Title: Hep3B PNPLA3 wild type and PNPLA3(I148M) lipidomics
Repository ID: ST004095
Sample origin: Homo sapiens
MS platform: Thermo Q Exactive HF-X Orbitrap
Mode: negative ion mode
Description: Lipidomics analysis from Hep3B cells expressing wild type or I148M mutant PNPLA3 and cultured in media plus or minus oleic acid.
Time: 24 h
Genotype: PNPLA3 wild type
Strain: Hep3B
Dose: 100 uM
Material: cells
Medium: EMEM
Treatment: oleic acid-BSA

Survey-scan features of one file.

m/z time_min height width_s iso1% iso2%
800.6179 17.11 1.0e6 7 50 15
706.6360 17.19 7.4e5 6 44 12
774.6235 17.19 6.6e5 6 53 13
850.6332 17.25 1.6e6 6 58 16
813.5978 17.25 1.1e6 151 - -
797.6028 17.25 7.3e5 149 - -
746.6138 17.25 5.9e5 77 - -
914.6863 17.25 5.0e5 17 56 20
1011.8712 17.30 1.3e6 7 70 25
1079.8584 17.30 9.2e5 6 74 28
793.6292 17.31 4.9e5 85 - -
927.6788 17.33 1.8e6 17 53 18
800.6177 17.33 7.3e5 7 47 15
799.6678 17.33 6.3e5 15 51 13
859.6914 17.34 1.7e7 16 54 16
995.6661 17.36 5.1e5 18 57 23
680.6200 17.39 5.5e6 6 45 11
748.6075 17.39 3.9e6 6 47 13
678.6409 17.55 6.3e5 5 45 15
720.6516 17.66 2.3e6 6 53 13
788.6392 17.66 1.9e6 6 49 14
1011.7641 17.78 5.0e5 9 65 22
1037.7795 17.81 1.2e6 7 66 27
694.6358 17.86 2.9e7 5 48 12
762.6234 17.86 1.5e7 5 47 12
684.6070 17.86 2.3e6 5 46 38
648.6298 17.86 1.6e6 5 41 11
678.6408 17.86 1.5e6 5 49 9
808.6132 17.86 5.1e5 6 59 27
711.6261 17.87 1.5e6 6 47 13
828.6495 18.04 1.1e6 7 56 15
1369.9167 18.18 6.0e5 9 85 40
1395.9323 18.29 1.4e6 9 85 36
708.6516 18.31 7.1e5 6 60 16
1421.9485 18.41 1.4e6 9 89 40
1447.9638 18.52 7.0e5 10 94 -
680.6565 18.56 7.3e5 5 48 11
1371.9322 18.61 6.0e5 12 79 40
722.6672 18.64 6.6e5 7 49 13
1397.9479 18.69 2.0e6 10 91 41
1445.9457 18.78 5.5e5 9 87 -
1423.9639 18.80 3.0e6 9 89 43
746.6134 18.81 6.7e5 138 31 -
1449.9793 18.89 1.8e6 9 92 44
1399.9633 19.10 1.4e6 11 81 38
848.7712 19.11 6.6e5 4 55 18
1425.9793 19.17 3.3e6 10 85 41
1447.9615 19.17 5.7e5 11 94 -
1451.9949 19.24 2.4e6 11 91 45
1473.9766 19.26 4.7e5 12 83 65
1401.9786 19.51 5.2e5 13 - -
1427.9947 19.56 1.7e6 13 85 39
1402.9826 19.56 4.7e5 13 46 -
1454.0102 19.61 1.8e6 12 90 40
226.9781 19.64 2.0e6 37 6 -
271.0159 19.66 1.1e6 36 - -
310.9309 19.69 4.4e5 15 7 -
248.9601 19.73 3.8e7 35 5 1
329.0325 19.78 4.8e5 126 - -
384.9352 19.79 3.2e6 33 7 2
368.9614 19.82 5.3e5 29 - -
1430.0100 19.94 6.0e5 12 77 39
1456.0257 19.96 1.0e6 12 81 36
520.9098 20.09 1.9e6 12 9 -
264.9343 20.15 7.9e5 7 5 7
901.7505 20.22 3.0e6 5 62 20
875.7349 20.22 1.5e6 7 60 17
927.7662 20.27 8.9e5 5 66 21
248.9601 20.37 4.0e7 22 5 1
384.9352 20.39 3.6e6 19 - -
520.9098 20.39 2.1e6 7 10 -
316.9477 20.40 1.1e6 24 - -
264.9343 20.46 7.9e5 22 6 -
368.9614 20.52 5.2e5 10 9 -
452.9226 20.52 4.4e5 20 - -
929.7818 20.68 6.9e6 5 65 22
903.7661 20.73 3.7e6 5 63 20
877.7504 20.75 1.2e6 5 67 19
248.9721 20.88 5.7e5 21 - -
248.9601 20.95 4.1e7 20 5 -
384.9352 20.98 3.8e6 18 7 -
520.9098 21.00 2.6e6 16 11 -
452.9226 21.00 4.9e5 18 10 -
368.9614 21.03 5.3e5 17 8 -
957.8130 21.12 2.2e6 4 66 24
931.7977 21.16 1.9e6 5 67 22
905.7819 21.21 8.4e5 4 57 20
316.9477 21.25 1.1e6 37 - -
264.9343 21.25 7.4e5 9 - -
248.9722 21.25 4.9e5 18 - -
520.9100 21.49 2.7e6 14 9 -
264.9343 21.55 6.7e5 14 5 11
248.9602 21.59 3.8e7 14 5 1
232.9863 21.60 4.7e5 59 - -
248.9721 21.62 5.6e5 14 - -
384.9353 21.63 4.1e6 9 6 1
520.9100 21.63 3.2e6 7 9 3
368.9615 21.63 6.4e5 8 9 -
329.0326 21.65 4.7e5 29 6 -
264.9344 21.93 5.9e5 13 5 8
248.9602 21.94 3.7e7 11 5 1
226.9782 21.94 1.2e6 187 - -
232.9864 21.94 4.7e5 16 - -
271.0160 21.96 5.8e5 72 5 -
384.9354 21.98 3.7e6 16 8 2
520.9101 21.98 3.1e6 15 10 -
452.9228 21.98 5.2e5 53 - -
368.9615 21.98 5.2e5 16 8 -
329.0326 21.98 4.4e5 187 - -
813.5981 22.17 5.6e5 13 54 14
481.1619 22.32 5.1e5 119 - -
248.9724 22.38 4.4e5 31 - -
813.5981 23.19 9.9e5 32 52 -
797.6029 23.23 6.8e5 31 53 -
745.6106 23.32 2.2e6 194 - -
729.6157 23.34 1.9e6 179 53 -
481.4627 23.35 4.4e5 19 32 -
527.4670 24.03 4.5e5 187 - -
746.6138 24.06 1.2e6 194 - -
725.6419 24.08 5.9e5 194 52 -
814.6013 24.24 5.6e5 97 - -
797.6027 24.61 7.5e5 98 55 -
813.5979 24.65 1.1e6 97 - -
231.9314 24.99 8.9e5 263 - -
316.9478 25.04 2.3e6 5 5 2
452.9228 25.04 9.3e5 5 7 4
332.9219 25.04 4.9e5 5 - -
588.8978 25.04 4.6e5 5 13 5
294.9533 25.05 7.7e5 5 16 14
310.9311 25.05 6.4e5 5 6 3
362.9410 25.05 6.1e5 5 19 12
378.9182 25.05 5.5e5 5 6 -
226.9657 25.07 1.2e6 5 14 15
242.9434 25.07 1.1e6 7 4 1
304.9140 25.18 7.0e5 15 6 3
210.8837 25.21 7.5e5 13 2 74
235.9258 26.23 2.4e6 4 4 2
231.9314 26.23 1.6e6 4 - -
511.7920 26.23 1.1e6 5 - -
352.8537 26.23 7.2e5 4 - -
249.9779 26.23 4.3e5 4 6 -
231.9313 28.28 4.5e6 4 - -
235.9257 28.28 4.3e6 4 4 1
249.9779 28.28 7.6e5 4 8 -
390.8702 28.28 5.8e5 4 - -
